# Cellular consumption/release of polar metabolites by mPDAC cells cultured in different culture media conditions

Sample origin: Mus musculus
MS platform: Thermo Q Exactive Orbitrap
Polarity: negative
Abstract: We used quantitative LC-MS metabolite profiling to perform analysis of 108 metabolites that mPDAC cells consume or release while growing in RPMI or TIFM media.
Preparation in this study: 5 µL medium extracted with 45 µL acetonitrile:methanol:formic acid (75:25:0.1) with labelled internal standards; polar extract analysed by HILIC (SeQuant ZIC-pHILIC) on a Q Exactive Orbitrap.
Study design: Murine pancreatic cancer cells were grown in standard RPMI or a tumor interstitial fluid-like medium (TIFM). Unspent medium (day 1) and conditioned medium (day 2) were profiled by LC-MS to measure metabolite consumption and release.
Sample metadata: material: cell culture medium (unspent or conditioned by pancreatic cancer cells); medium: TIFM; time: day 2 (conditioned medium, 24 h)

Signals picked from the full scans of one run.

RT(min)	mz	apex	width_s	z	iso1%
11.09	223.996	4.5e4	7	-	-
11.09	249.029	3.7e4	12	-	-
11.09	74.994	3.2e4	34	-	-
11.09	246.029	2.7e4	11	-	-
11.09	233.080	2.5e4	6	-	-
11.09	324.998	2.5e4	6	-	-
11.09	370.034	2.3e4	6	-	-
11.09	143.109	2.0e4	31	-	-
11.09	177.042	2.0e4	25	-	-
11.11	145.009	1.8e5	7	-	-
11.11	145.010	1.2e5	10	-	-
11.11	217.991	1.2e5	7	-	-
11.11	295.969	8.3e4	6	-	-
11.11	145.023	6.7e4	6	-	-
11.11	344.979	5.9e4	8	-	-
11.11	145.031	5.6e4	6	-	-
11.11	423.941	4.9e4	16	-	-
11.11	313.979	4.8e4	5	-	-
11.11	272.885	4.4e4	13	-	-
11.11	145.025	3.9e4	7	-	-
11.11	144.999	3.4e4	12	-	-
11.11	307.119	2.5e4	11	-	-
11.11	401.977	2.4e4	7	-	-
11.13	254.062	2.2e5	7	-	-
11.13	306.991	1.9e5	5	-	-
11.13	348.915	1.6e5	4	-	-
11.13	281.033	1.2e5	8	-	-
11.13	402.981	1.2e5	5	-	-
11.13	375.037	9.6e4	5	-	-
11.13	270.937	8.4e4	4	-	-
11.13	236.046	7.2e4	10	-	-
11.13	245.032	6.2e4	6	-	-
11.13	192.025	4.4e4	14	-	-
11.13	400.993	3.3e4	6	-	-
11.13	94.994	3.3e4	7	-	-
11.13	753.678	2.0e4	10	-	-
11.15	330.904	2.3e5	5	-	-
11.15	312.893	1.1e5	5	-	-
11.15	234.916	1.1e5	6	-	-
11.15	334.101	8.0e4	8	-	-
11.15	248.010	7.0e4	5	-	-
11.15	259.973	6.3e4	6	-	-
11.15	234.022	6.1e4	5	-	-
11.15	352.112	4.1e4	7	-	-
11.15	297.958	3.7e4	5	-	-
11.15	209.069	3.2e4	10	-	-
11.15	379.011	2.7e4	5	-	-
11.15	138.981	2.3e4	7	-	-
11.15	141.010	2.1e4	11	-	-
11.17	314.883	1.8e5	5	-	-
11.17	272.926	1.2e5	5	-	-
11.17	357.950	4.0e4	7	-	-
11.17	574.966	3.6e4	5	-	-
11.17	255.915	3.3e4	12	-	-
11.17	450.089	3.2e4	8	-	-
11.17	176.945	2.2e4	7	-	-
11.17	87.046	2.1e4	18	-	-
11.19	352.893	2.0e5	32	-	-
11.19	424.969	1.4e5	7	-	-
11.19	335.968	9.4e4	10	-	-
11.19	140.008	5.2e4	7	-	-
11.19	455.928	4.0e4	7	-	-
11.19	553.906	3.7e4	10	-	-
11.19	672.944	3.6e4	6	-	-
11.19	412.860	3.0e4	6	-	-
11.21	651.885	5.2e4	8	-	-
11.21	727.880	4.9e4	10	-	-
11.21	653.848	2.7e4	11	-	-
11.21	279.024	2.6e4	11	-	-
11.21	194.999	2.2e4	11	-	-
11.21	340.971	2.1e4	7	-	-
11.23	531.923	9.7e4	10	-	-
11.23	433.946	6.3e4	12	-	-
11.23	662.410	2.0e4	26	-	-
11.25	194.959	8.5e4	7	-	-
11.25	629.903	7.7e4	10	-	-
11.25	201.978	7.0e4	25	-	-
11.25	96.979	6.9e4	6	-	-
11.25	749.864	3.2e4	8	-	-
11.25	492.827	2.8e4	13	-	-
11.25	116.026	2.5e4	8	-	-
11.25	194.923	2.4e4	6	-	-
11.25	194.902	2.2e4	6	-	-
11.25	825.857	2.1e4	5	-	-
11.25	73.233	2.0e4	7	-	-
11.27	98.975	2.2e5	13	-	-
11.27	103.005	2.2e5	12	-	-
11.27	118.952	1.8e5	18	-	-
11.27	180.953	1.0e5	14	-	-
11.27	136.963	1.0e5	23	-	-
11.27	392.908	5.8e4	11	-	-
11.27	158.927	4.3e4	10	-	-
11.27	178.942	3.5e4	10	-	-
11.27	804.797	3.4e4	8	-	-
11.29	586.859	1.3e5	11	-	-
11.29	706.821	6.8e4	13	-	-
11.29	278.923	4.1e4	17	-	-
11.29	684.838	3.4e4	8	-	-
11.29	197.897	3.3e4	11	-	-
11.29	212.891	3.0e4	11	-	-
11.29	134.944	2.7e4	7	-	-
11.29	157.125	2.6e4	23	-	-
11.29	139.981	2.5e4	10	-	-
11.29	152.988	2.4e4	6	-	-
11.29	556.835	2.0e4	6	-	-
11.31	216.930	1.7e5	37	-	-
11.31	414.849	1.5e5	14	-	-
11.31	136.025	1.0e5	6	-	-
11.31	200.945	6.5e4	20	-	-
11.31	496.867	5.0e4	10	-	-
11.31	135.946	4.6e4	12	-	-
11.31	106.014	3.5e4	7	-	-
11.31	514.829	2.2e4	8	-	-
11.33	432.860	1.5e5	20	-	-
11.33	608.842	1.4e5	13	-	-
11.33	96.974	1.2e5	16	-	-
11.33	326.063	6.0e4	17	-	-
11.33	98.026	3.8e4	72	-	-
11.33	335.882	2.9e4	8	-	-
11.33	572.794	2.3e4	11	-	-
11.35	510.863	1.8e5	14	-	-
11.35	71.014	1.3e5	5	-	-
11.35	168.992	1.3e5	16	-	-
11.35	140.978	1.1e5	14	-	-
11.35	266.970	7.6e4	10	-	-
11.35	730.765	6.3e4	10	-	-
11.35	553.762	4.3e4	8	-	-
11.37	328.971	1.7e5	11	-	-
11.37	116.008	9.4e4	6	-	-
11.37	72.993	8.0e4	8	-	-
11.37	96.961	7.4e4	16	-	-
11.37	352.917	6.5e4	13	-	-
11.37	350.361	5.2e4	7	-	-
11.37	260.028	5.2e4	19	-	-
11.37	336.957	3.4e4	6	-	-
11.37	88.799	3.2e4	16	-	-
11.37	312.355	2.6e4	22	-	-
11.39	132.999	2.6e5	5	-	-
11.39	133.035	2.3e5	7	-	-
11.39	133.007	2.1e5	16	-	-
11.39	314.908	1.9e5	28	-	-
11.39	132.996	1.7e5	12	-	-
11.39	534.808	7.6e4	8	-	-
11.39	91.031	5.1e4	6	-	-
11.39	458.856	4.8e4	8	-	-
11.39	294.405	4.2e4	13	-	-
11.39	94.773	2.7e4	17	-	-
11.39	74.227	2.1e4	10	-	-
11.41	159.488	1.1e5	17	-	-
11.41	632.788	8.3e4	16	-	-
11.41	637.942	8.1e4	17	-	-
11.41	365.016	7.0e4	8	-	-
11.41	865.167	5.6e4	20	-	-
11.41	159.431	5.6e4	13	-	-
11.41	159.012	5.5e4	12	-	-
11.41	237.983	5.2e4	13	-	-
11.41	159.549	5.1e4	14	-	-
11.41	205.875	3.6e4	17	-	-
11.41	88.768	3.5e4	13	-	-
11.41	91.041	3.1e4	64	-	-
11.41	340.995	3.0e4	8	-	-
11.41	85.193	2.7e4	14	-	-
11.41	108.137	2.6e4	20	-	-
11.41	93.007	2.3e4	11	-	-
11.43	423.933	9.6e4	12	-	-
11.43	278.041	8.4e4	7	-	-
11.43	294.400	4.3e4	22	-	-
11.43	92.470	4.1e4	19	-	-
11.43	250.852	4.1e4	20	-	-
11.43	384.521	3.7e4	18	-	-
11.43	158.588	3.6e4	18	-	-
11.43	245.160	3.6e4	16	-	-
11.43	98.794	3.0e4	23	-	-
11.43	360.118	2.9e4	18	-	-
11.43	115.952	2.7e4	19	-	-
11.43	80.141	2.7e4	16	-	-
11.43	79.106	2.6e4	25	-	-
11.45	274.027	2.3e5	8	-	-
11.45	139.033	2.2e5	12	-	-
11.45	137.024	1.9e5	12	-	-
11.45	267.038	1.7e5	10	-	-
11.45	72.994	1.2e5	6	-	-
11.45	308.994	9.7e4	6	-	-
11.45	637.955	8.9e4	13	-	-
11.45	454.980	7.7e4	20	-	-
11.45	532.844	6.2e4	13	-	-
11.45	434.868	6.1e4	19	-	-
11.45	271.320	5.8e4	16	-	-
11.45	137.044	5.8e4	11	-	-
11.45	662.399	5.7e4	19	-	-
11.45	523.377	5.3e4	23	-	-
11.45	630.824	4.7e4	17	-	-
11.45	188.417	4.5e4	16	-	-
11.45	350.364	4.4e4	16	-	-
11.45	85.188	4.1e4	6	-	-
11.45	232.614	3.6e4	18	-	-
11.45	119.947	3.5e4	12	-	-
11.45	107.594	3.5e4	16	-	-
11.45	119.313	3.3e4	17	-	-
11.45	85.251	3.3e4	17	-	-
